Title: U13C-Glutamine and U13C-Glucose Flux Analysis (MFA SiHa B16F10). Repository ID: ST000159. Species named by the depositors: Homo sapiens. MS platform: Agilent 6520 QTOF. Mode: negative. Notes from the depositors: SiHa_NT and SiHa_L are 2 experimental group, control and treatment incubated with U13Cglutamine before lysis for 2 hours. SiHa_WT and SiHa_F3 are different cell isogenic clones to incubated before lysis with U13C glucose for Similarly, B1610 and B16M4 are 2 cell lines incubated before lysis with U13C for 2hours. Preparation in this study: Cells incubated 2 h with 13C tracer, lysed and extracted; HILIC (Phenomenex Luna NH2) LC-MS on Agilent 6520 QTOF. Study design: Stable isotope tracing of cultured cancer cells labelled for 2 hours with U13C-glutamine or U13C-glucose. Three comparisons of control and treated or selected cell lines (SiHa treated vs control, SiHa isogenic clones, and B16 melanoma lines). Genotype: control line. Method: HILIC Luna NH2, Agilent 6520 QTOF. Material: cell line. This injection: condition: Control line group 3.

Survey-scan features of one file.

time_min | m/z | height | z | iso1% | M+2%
13.89 | 202.053 | 1.2e3 | - | - | -
13.89 | 751.059 | 1.2e3 | - | - | -
13.89 | 310.878 | 1.1e3 | - | - | -
13.90 | 684.081 | 3.2e3 | - | - | -
13.90 | 291.057 | 2.1e3 | - | - | -
13.90 | 584.017 | 1.7e3 | - | - | -
13.90 | 255.234 | 1.6e3 | - | - | -
13.90 | 605.999 | 1.3e3 | - | - | -
13.90 | 755.044 | 1.1e3 | - | - | -
13.92 | 724.075 | 2.9e3 | - | - | -
13.92 | 227.101 | 2.1e3 | - | - | -
13.92 | 746.057 | 1.8e3 | - | - | -
13.92 | 689.104 | 1.5e3 | - | - | -
13.92 | 267.096 | 1.2e3 | - | - | -
13.92 | 357.169 | 1.1e3 | - | - | -
13.94 | 462.990 | 2.3e3 | - | - | -
13.94 | 192.069 | 1.4e3 | - | - | -
13.94 | 235.181 | 1.2e3 | - | - | -
13.95 | 750.029 | 1.9e3 | - | - | -
13.95 | 251.062 | 1.9e3 | - | - | -
13.95 | 729.081 | 1.7e3 | - | - | -
13.95 | 568.955 | 1.2e3 | - | - | -
13.95 | 289.071 | 1.1e3 | - | - | -
13.97 | 706.054 | 2.6e3 | 1 | 31 | -
13.97 | 663.103 | 2.3e3 | 1 | 53 | -
13.97 | 397.019 | 2.2e3 | - | - | -
13.97 | 275.105 | 1.8e3 | - | - | -
13.99 | 134.973 | 3.0e3 | - | - | -
13.99 | 185.090 | 2.9e3 | - | - | -
13.99 | 291.095 | 1.5e3 | - | - | -
13.99 | 310.925 | 1.4e3 | - | - | -
13.99 | 134.047 | 1.2e3 | - | - | -
13.99 | 432.262 | 1.1e3 | - | - | -
13.99 | 447.269 | 1.0e3 | - | - | -
14.02 | 146.036 | 1.7e3 | - | - | -
14.02 | 689.098 | 1.6e3 | - | - | -
14.02 | 285.097 | 1.3e3 | - | - | -
14.04 | 982.999 | 3.4e3 | - | - | -
14.04 | 880.021 | 2.4e3 | - | - | -
14.04 | 227.100 | 1.9e3 | - | - | -
14.04 | 255.233 | 1.7e3 | - | - | -
14.04 | 691.972 | 1.5e3 | - | - | -
14.05 | 441.131 | 1.1e3 | - | - | -
14.07 | 167.080 | 3.0e3 | - | - | -
14.07 | 192.069 | 1.3e3 | - | - | -
14.07 | 285.046 | 1.2e3 | - | - | -
14.07 | 180.948 | 1.1e3 | - | - | -
14.10 | 271.097 | 1.3e3 | - | - | -
14.10 | 255.025 | 1.2e3 | - | - | -
14.12 | 291.055 | 2.1e3 | - | - | -
14.15 | 163.048 | 1.0e3 | - | - | -
14.17 | 263.070 | 1.5e3 | - | - | -
14.19 | 221.057 | 1.2e3 | - | - | -
14.19 | 473.285 | 1.0e3 | - | - | -
14.22 | 232.063 | 1.1e3 | - | - | -
14.22 | 391.283 | 1.1e3 | - | - | -
14.24 | 98.952 | 3.2e3 | - | - | -
14.24 | 208.073 | 1.0e3 | - | - | -
14.25 | 310.882 | 1.1e3 | - | - | -
14.25 | 255.028 | 1.0e3 | - | - | -
14.27 | 310.931 | 1.3e3 | - | - | -
14.27 | 261.128 | 1.0e3 | - | - | -
14.30 | 247.045 | 1.7e3 | - | - | -
14.30 | 282.097 | 1.3e3 | - | - | -
14.34 | 146.099 | 1.1e3 | - | - | -
14.35 | 244.907 | 1.1e3 | - | - | -
14.35 | 227.198 | 1.1e3 | - | - | -
14.39 | 174.059 | 1.9e3 | - | - | -
14.42 | 282.098 | 1.5e3 | - | - | -
14.42 | 181.004 | 1.1e3 | - | - | -
14.45 | 255.029 | 1.2e3 | - | - | -
14.45 | 152.930 | 1.2e3 | - | - | -
14.45 | 146.033 | 1.2e3 | - | - | -
14.47 | 176.929 | 1.5e3 | - | - | -
14.47 | 275.107 | 1.4e3 | - | - | -
14.47 | 270.932 | 1.4e3 | - | - | -
14.49 | 406.159 | 1.2e3 | - | - | -
14.50 | 233.047 | 2.1e3 | - | - | -
14.50 | 204.913 | 1.7e3 | - | - | -
14.52 | 416.269 | 1.8e3 | - | - | -
14.55 | 253.023 | 1.8e3 | - | - | -
14.55 | 283.264 | 1.8e3 | - | - | -
14.55 | 292.891 | 1.1e3 | - | - | -
14.57 | 225.049 | 1.6e3 | - | - | -
14.59 | 289.065 | 1.1e3 | - | - | -
14.59 | 234.923 | 9.9e2 | - | - | -
14.60 | 225.053 | 1.3e3 | - | - | -
14.60 | 146.030 | 1.0e3 | - | - | -
14.64 | 247.048 | 2.3e3 | - | - | -
14.65 | 203.066 | 1.8e3 | - | - | -
14.65 | 461.289 | 1.3e3 | - | - | -
14.65 | 178.976 | 1.1e3 | - | - | -
14.67 | 258.916 | 1.3e3 | - | - | -
14.67 | 361.190 | 1.1e3 | - | - | -
14.69 | 432.261 | 1.1e3 | - | - | -
14.69 | 124.002 | 1.1e3 | - | - | -
14.70 | 285.096 | 1.2e3 | - | - | -
14.70 | 193.055 | 1.2e3 | - | - | -
14.70 | 310.006 | 1.0e3 | - | - | -
14.70 | 322.012 | 1.0e3 | - | - | -
